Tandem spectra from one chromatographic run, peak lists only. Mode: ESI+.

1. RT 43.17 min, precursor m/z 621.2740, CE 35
- STRONG (10-100%): 561.2960, 562.3260, 593.3008
- WEAK (0-10%): 529.3000, 533.2726, 589.2845, 594.3293

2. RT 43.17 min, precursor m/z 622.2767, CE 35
- STRONG (10-100%): 561.3082, 562.2989, 589.2407, 593.3345, 594.3302
- WEAK (0-10%): 487.3000, 529.2907, 533.3380, 534.2972, 563.2596, 590.2337

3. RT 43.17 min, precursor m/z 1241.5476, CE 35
- STRONG (10-100%): 576.1712, 607.5967, 621.5516, 647.6146, 769.4524, 836.3751, 837.8127, 841.6910, 939.2622, 1016.4072, 1055.8749, 1076.0410, 1173.6768, 1180.5391, 1188.2998, 1204.6943, 1208.7839, 1213.3370, 1216.7091

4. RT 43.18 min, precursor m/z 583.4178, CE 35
- STRONG (10-100%): 221.2070, 491.4274, 565.5037
- WEAK (0-10%): 209.1843, 247.1249, 249.2778, 261.2677, 364.3702, 375.3209, 377.2448, 385.4080, 399.2654, 425.4562, 438.3110, 477.3558, 509.5358, 564.8437

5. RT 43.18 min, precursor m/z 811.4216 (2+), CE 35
- STRONG (10-100%): 666.0107, 679.8077, 680.5224, 736.6025, 737.6166, 788.0769, 1164.5873
- WEAK (0-10%): 308.2513, 667.0486, 722.4404, 723.1210, 728.1616, 789.0162, 792.7849, 793.5721, 801.9752, 994.5139, 1065.5337, 1066.5833, 1165.5383, 1166.5327, 1221.5984, 1222.5623

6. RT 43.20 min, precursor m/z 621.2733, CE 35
- STRONG (10-100%): 561.2779, 562.2860, 589.2070, 593.3121
- WEAK (0-10%): 487.3464, 529.2291, 533.3521, 594.3330

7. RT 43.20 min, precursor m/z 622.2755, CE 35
- STRONG (10-100%): 561.2783, 562.2619, 589.3015, 593.2847, 594.2902
- WEAK (0-10%): 529.1846, 533.2731, 563.3838, 590.2568

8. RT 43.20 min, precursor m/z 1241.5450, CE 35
- STRONG (10-100%): 818.9878, 898.5615, 927.3147, 1116.7197, 1181.8845, 1187.9257, 1191.6106, 1195.5093, 1196.8667, 1205.6709, 1208.3684, 1218.7336, 1223.3945, 1231.6001
- WEAK (0-10%): 606.3495, 1076.5442

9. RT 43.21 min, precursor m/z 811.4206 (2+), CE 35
- STRONG (10-100%): 666.0682, 679.8498, 680.5486, 722.7292, 736.3531, 736.9972, 788.0942, 793.5956, 1065.4116, 1164.5754, 1165.5785, 1221.5425
- WEAK (0-10%): 308.2268, 456.3048, 538.1445, 667.0259, 681.4581, 727.7386, 738.0056, 788.9138, 792.7916, 794.6011, 801.3535, 802.1307, 994.4919, 1066.4734, 1166.5444, 1222.5668

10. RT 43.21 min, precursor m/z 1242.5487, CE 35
- STRONG (10-100%): 391.3135, 431.3438, 560.9069, 563.6011, 621.3619, 622.3872, 647.5137, 845.9144, 917.6947, 958.4402, 1016.0955, 1128.5319, 1146.4431, 1181.7611, 1183.6704, 1209.2072, 1213.3264, 1214.3447
- WEAK (0-10%): 389.6593, 829.8209, 1187.7664, 1205.0403, 1220.7516

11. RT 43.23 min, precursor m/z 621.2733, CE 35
- STRONG (10-100%): 561.2812, 562.2557, 589.1946, 593.2928
- WEAK (0-10%): 529.1277, 533.3405, 590.3013, 594.3253

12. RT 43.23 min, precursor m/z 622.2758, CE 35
- STRONG (10-100%): 561.2925, 562.3018, 589.2293, 593.3217, 594.3411
- WEAK (0-10%): 529.1581, 533.3018, 563.3430, 590.2394

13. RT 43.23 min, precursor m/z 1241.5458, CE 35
- STRONG (10-100%): 531.5205, 690.4968, 823.0952, 888.7339, 908.3916, 934.7230, 981.6333, 1180.5947, 1193.5447, 1194.5680, 1209.2968, 1210.0156, 1213.4570

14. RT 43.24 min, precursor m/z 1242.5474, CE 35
- STRONG (10-100%): 433.1322, 561.5225, 619.3567, 621.2729, 724.2037, 987.4907, 994.2024, 995.7700, 1122.6497, 1138.6866, 1155.7800
- WEAK (0-10%): 530.3813, 638.4316, 680.4767, 777.0921, 794.1942, 1044.0685, 1159.6860, 1211.2816, 1214.7200, 1225.0938

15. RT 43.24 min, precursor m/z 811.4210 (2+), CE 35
- STRONG (10-100%): 666.1005, 680.1035, 722.6246, 736.5757, 737.5734, 788.1356, 1164.5845, 1165.5530
- WEAK (0-10%): 308.1975, 667.1429, 681.0084, 723.5191, 727.6481, 728.3953, 789.1141, 793.0704, 793.9594, 801.8763, 994.4431, 995.5936, 1065.4495, 1066.4819, 1166.6399, 1221.5837, 1222.5594

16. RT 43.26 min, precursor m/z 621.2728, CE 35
- STRONG (10-100%): 561.2742, 562.2670, 589.2401, 593.2863
- WEAK (0-10%): 529.2571, 533.3157, 590.3506, 594.2982

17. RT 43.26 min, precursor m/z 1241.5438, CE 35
- STRONG (10-100%): 567.5363, 619.4973, 718.2576, 767.6798, 783.3572, 983.2584, 994.1780, 1178.1326, 1181.6348, 1194.0098, 1194.7812, 1208.2566, 1214.0059, 1218.7490, 1222.5199, 1225.7269

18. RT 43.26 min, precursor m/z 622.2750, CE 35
- STRONG (10-100%): 561.3170, 562.2695, 589.2687, 593.3221, 594.3206
- WEAK (0-10%): 487.2508, 529.2613, 533.3172, 534.3932, 563.3335, 590.2879, 595.3509

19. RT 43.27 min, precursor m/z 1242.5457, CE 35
- STRONG (10-100%): 390.1318, 445.2895, 461.3568, 559.1611, 561.4676, 603.3942, 609.0504, 621.3184, 622.2867, 671.8965, 733.3499, 801.3083, 805.2990, 1016.9333, 1071.8875, 1145.6799, 1146.7107, 1171.8229, 1180.7963, 1181.7163, 1209.3740, 1211.3364, 1214.6958, 1223.6897
- WEAK (0-10%): 648.3805, 875.3202, 1085.2678

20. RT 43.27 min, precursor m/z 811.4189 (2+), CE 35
- STRONG (10-100%): 666.0565, 680.0945, 722.6950, 736.6054, 737.5158, 788.5417, 1164.5709
- WEAK (0-10%): 308.2831, 456.2258, 666.9028, 680.9812, 723.5703, 727.7159, 787.8328, 793.2365, 794.1234, 801.7939, 994.5103, 1065.5127, 1066.4500, 1165.5553, 1166.6697, 1221.4668, 1222.6112, 1223.6008

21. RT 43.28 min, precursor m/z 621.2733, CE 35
- STRONG (10-100%): 561.2653, 562.3320, 589.2682, 593.3234
- WEAK (0-10%): 487.2732, 529.2460, 533.3041, 590.4013, 594.2917

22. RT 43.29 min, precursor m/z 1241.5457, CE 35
- STRONG (10-100%): 474.0656, 587.3273, 700.7507, 710.1551, 885.3357, 896.4937, 903.4874, 943.1877, 1197.2557, 1218.9963, 1222.8423, 1223.8452
- WEAK (0-10%): 526.8938, 619.2084, 737.8793, 1208.5520

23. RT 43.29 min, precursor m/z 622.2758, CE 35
- STRONG (10-100%): 561.2786, 562.3024, 589.2432, 593.2902, 594.3387
- WEAK (0-10%): 487.2481, 529.1962, 533.3118, 563.3414, 590.2044

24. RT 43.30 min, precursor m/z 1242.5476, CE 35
- STRONG (10-100%): 533.5047, 561.3295, 621.5626, 622.7202, 740.9030, 797.2764, 881.2404, 923.3516, 930.9161, 943.3781, 956.6938, 971.3723, 1079.4285, 1121.6964, 1149.8070, 1164.8876, 1166.4238, 1211.1244, 1213.4001, 1224.2728
- WEAK (0-10%): 604.2164, 647.2371, 896.1647, 1181.6090

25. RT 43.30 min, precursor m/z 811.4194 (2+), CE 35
- STRONG (10-100%): 666.0482, 680.1059, 681.0135, 722.6463, 736.2997, 737.0048, 788.0884, 793.2017, 1065.5527, 1164.5714, 1165.5681, 1221.5763
- WEAK (0-10%): 308.2408, 456.1458, 555.2032, 723.5389, 727.6133, 728.6745, 737.8943, 789.0192, 794.1158, 801.7130, 802.4255, 994.4861, 1066.5427, 1166.5508, 1222.6050, 1223.5801

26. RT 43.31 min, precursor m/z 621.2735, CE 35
- STRONG (10-100%): 561.2790, 562.2211, 593.2781
- WEAK (0-10%): 529.2421, 533.2784, 589.2285, 594.2653

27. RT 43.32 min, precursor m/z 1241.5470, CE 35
- STRONG (10-100%): 370.1544, 572.4651, 628.8932, 914.5035, 1121.9541, 1144.1217, 1161.0543, 1197.3470, 1208.5769, 1209.9260, 1218.8438, 1223.4572
- WEAK (0-10%): 692.2125, 1062.4543, 1089.7705, 1163.6113, 1180.6437

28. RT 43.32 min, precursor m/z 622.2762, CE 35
- STRONG (10-100%): 561.2614, 562.2776, 589.2344, 593.2996, 594.3210
- WEAK (0-10%): 487.2658, 529.2077, 533.3100, 534.3508, 563.3308, 590.2531

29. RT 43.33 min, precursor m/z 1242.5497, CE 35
- STRONG (10-100%): 427.3365, 472.9722, 616.2209, 621.2075, 622.6072, 930.6736, 1101.8618, 1181.6711, 1183.6489, 1196.6908, 1198.4541, 1206.4922, 1209.2485, 1214.8164, 1219.5342
- WEAK (0-10%): 943.5377, 1032.6180, 1061.2699, 1204.6642, 1223.0403

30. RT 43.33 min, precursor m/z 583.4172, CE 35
- STRONG (10-100%): 221.1971, 491.3743, 565.4815
- WEAK (0-10%): 207.2635, 209.2656, 247.1904, 364.3806, 377.2786, 385.3738, 399.2881, 425.3395, 438.2311, 477.2700, 509.3445

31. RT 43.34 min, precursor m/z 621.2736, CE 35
- STRONG (10-100%): 561.2606, 562.3292, 589.1926, 593.2826
- WEAK (0-10%): 529.2105, 533.3853, 590.3250, 594.2809

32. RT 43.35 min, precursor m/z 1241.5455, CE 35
- STRONG (10-100%): 370.0801, 619.5468, 854.5449, 878.0492, 924.3618, 1073.9000, 1078.6381, 1100.3486, 1148.1528, 1156.7931, 1175.2017, 1194.6431, 1197.0753, 1208.3788, 1209.4530, 1212.1855, 1219.3379, 1234.1554
- WEAK (0-10%): 905.3262

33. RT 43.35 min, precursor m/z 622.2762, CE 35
- STRONG (10-100%): 561.2921, 562.3049, 589.2097, 593.3163, 594.2914
- WEAK (0-10%): 529.2653, 533.2664, 534.2758, 563.3472, 590.2701, 595.3890

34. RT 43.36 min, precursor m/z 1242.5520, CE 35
- STRONG (10-100%): 544.3359, 561.1683, 621.4528, 622.5087, 647.2506, 852.1371, 952.4768, 989.7219, 1013.5193, 1015.2478, 1034.7603, 1104.4297, 1170.0024, 1210.0173, 1212.5620, 1219.5442, 1223.7833
- WEAK (0-10%): 384.4640, 497.1286, 848.3992, 963.3843, 986.2524, 1156.1172, 1211.1571, 1225.1536

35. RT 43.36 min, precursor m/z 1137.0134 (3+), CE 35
- STRONG (10-100%): 469.1247, 570.1622, 776.8058, 839.5249, 863.5580, 925.4171, 962.9390, 997.9302, 1079.7515, 1113.6338, 1119.0969, 1119.7649, 1120.8492, 1212.9109, 1286.8948, 1367.6011, 1402.9240, 1412.2142, 1443.9386, 1444.9740, 1453.7709, 1462.5764, 1463.6060, 1500.9240
- WEAK (0-10%): 676.6120, 1022.8331, 1041.1035, 1219.4742

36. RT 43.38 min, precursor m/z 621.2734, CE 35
- STRONG (10-100%): 561.2856, 562.2341, 589.2684, 593.2679
- WEAK (0-10%): 487.3086, 529.1713, 533.2884, 590.3903, 594.3232

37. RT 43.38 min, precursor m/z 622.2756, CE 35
- STRONG (10-100%): 561.3054, 562.2607, 589.2714, 593.2874, 594.2822
- WEAK (0-10%): 533.2572, 563.3772, 590.2856

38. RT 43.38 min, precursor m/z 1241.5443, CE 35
- STRONG (10-100%): 544.4187, 966.6089, 1179.4240, 1209.6799, 1218.1472, 1219.2013
- WEAK (0-10%): 880.6318, 945.9417, 1108.5925, 1200.7394, 1208.3682, 1211.1418, 1216.8844

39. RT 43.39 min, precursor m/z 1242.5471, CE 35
- STRONG (10-100%): 446.4405, 561.4601, 621.2681, 756.4236, 1000.2323, 1118.9939, 1172.7747, 1182.4330, 1223.9270
- WEAK (0-10%): 402.4344, 420.4568, 459.2747, 473.0611, 600.5251, 633.5679, 646.5966, 682.3044, 719.2851, 840.3634, 854.2084, 905.7584, 999.6084, 1122.4368, 1134.1282, 1167.5305, 1213.4841

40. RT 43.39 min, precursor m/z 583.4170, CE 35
- STRONG (10-100%): 221.1413, 425.3909, 491.4257, 565.4778
- WEAK (0-10%): 183.2118, 209.2410, 287.2466, 364.2220, 375.3167, 377.2452, 385.3575, 399.3269, 477.3162, 547.5008

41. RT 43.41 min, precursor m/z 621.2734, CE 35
- STRONG (10-100%): 561.2984, 562.2972, 589.2239, 593.3168
- WEAK (0-10%): 529.2098, 533.3362, 594.3235

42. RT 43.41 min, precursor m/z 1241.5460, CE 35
- STRONG (10-100%): 681.7475, 956.5820, 978.3962, 1116.1904, 1177.2961, 1180.4646, 1188.7131, 1208.6179, 1210.2361, 1212.3171, 1213.1870, 1218.9287, 1219.7163, 1223.1470, 1223.8857
- WEAK (0-10%): 575.4903, 1216.5438

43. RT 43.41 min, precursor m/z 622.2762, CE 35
- STRONG (10-100%): 561.3000, 562.2712, 593.2766, 594.2897
- WEAK (0-10%): 529.2604, 533.3221, 534.3068, 563.3782, 589.2592, 590.2691

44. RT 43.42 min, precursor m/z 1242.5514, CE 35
- STRONG (10-100%): 500.5557, 501.2552, 561.3033, 607.6565, 609.4982, 621.3857, 647.9668, 801.6601, 1031.7051, 1038.1429, 1067.2841, 1182.3885, 1196.3862, 1214.6069, 1227.9150
- WEAK (0-10%): 469.9564, 620.4186, 673.7134, 810.5636, 871.2102, 972.4142, 1121.5146, 1138.1317, 1157.4244, 1185.3549, 1223.8777, 1224.6744, 1227.0876

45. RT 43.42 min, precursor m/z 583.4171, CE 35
- STRONG (10-100%): 221.2004, 425.4185, 491.3745, 565.4131
- WEAK (0-10%): 209.1689, 261.2751, 364.2949, 375.3380, 377.3102, 385.3154, 399.3166, 477.2853

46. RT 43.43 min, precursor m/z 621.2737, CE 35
- STRONG (10-100%): 561.3210, 562.2869, 589.2418, 593.3201
- WEAK (0-10%): 529.2900, 533.2455, 594.2838

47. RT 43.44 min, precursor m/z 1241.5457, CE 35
- STRONG (10-100%): 619.0208, 621.0477, 647.1921, 986.4058, 1055.5966, 1155.4751, 1176.1425, 1179.0992, 1212.3593, 1218.9742, 1224.1497, 1226.5938

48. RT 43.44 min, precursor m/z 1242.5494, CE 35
- STRONG (10-100%): 386.3442, 445.4017, 492.8184, 561.4597, 621.3016, 624.2949, 826.6324, 830.5447, 959.3000, 1055.4980, 1156.0223, 1197.9242, 1209.2207, 1210.1416, 1214.5391
- WEAK (0-10%): 1005.5796, 1210.9702

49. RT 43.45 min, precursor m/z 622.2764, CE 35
- STRONG (10-100%): 561.2703, 562.2540, 589.2789, 593.3000, 594.3122
- WEAK (0-10%): 487.2974, 533.3226, 534.3806, 563.3347, 590.2617

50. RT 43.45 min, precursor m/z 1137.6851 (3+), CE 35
- STRONG (10-100%): 469.2563, 639.3669, 969.3555, 994.6509, 1006.7926, 1054.9287, 1079.6526, 1091.6289, 1110.0474, 1115.2310, 1119.5507, 1213.4756, 1286.8801, 1444.1635, 1444.8007, 1452.8083, 1461.8282, 1462.7081
- WEAK (0-10%): 374.5401, 487.0961, 605.1212, 1080.5837, 1116.0836, 1120.7109, 1184.6377, 1286.2788, 1368.4264, 1501.4989

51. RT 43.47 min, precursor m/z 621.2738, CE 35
- STRONG (10-100%): 561.2853, 562.2342, 589.2694, 593.2915
- WEAK (0-10%): 533.2921, 594.3895

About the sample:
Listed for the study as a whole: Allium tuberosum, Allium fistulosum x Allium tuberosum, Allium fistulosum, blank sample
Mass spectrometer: LTQ-FT (Thermo Fisher Scientific)
This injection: organism: Allium fistulosum x Allium tuberosum; tissue: leaf; cultivar: Nakamidori
Study: Comaparaive metabolite analysis of three Allium species
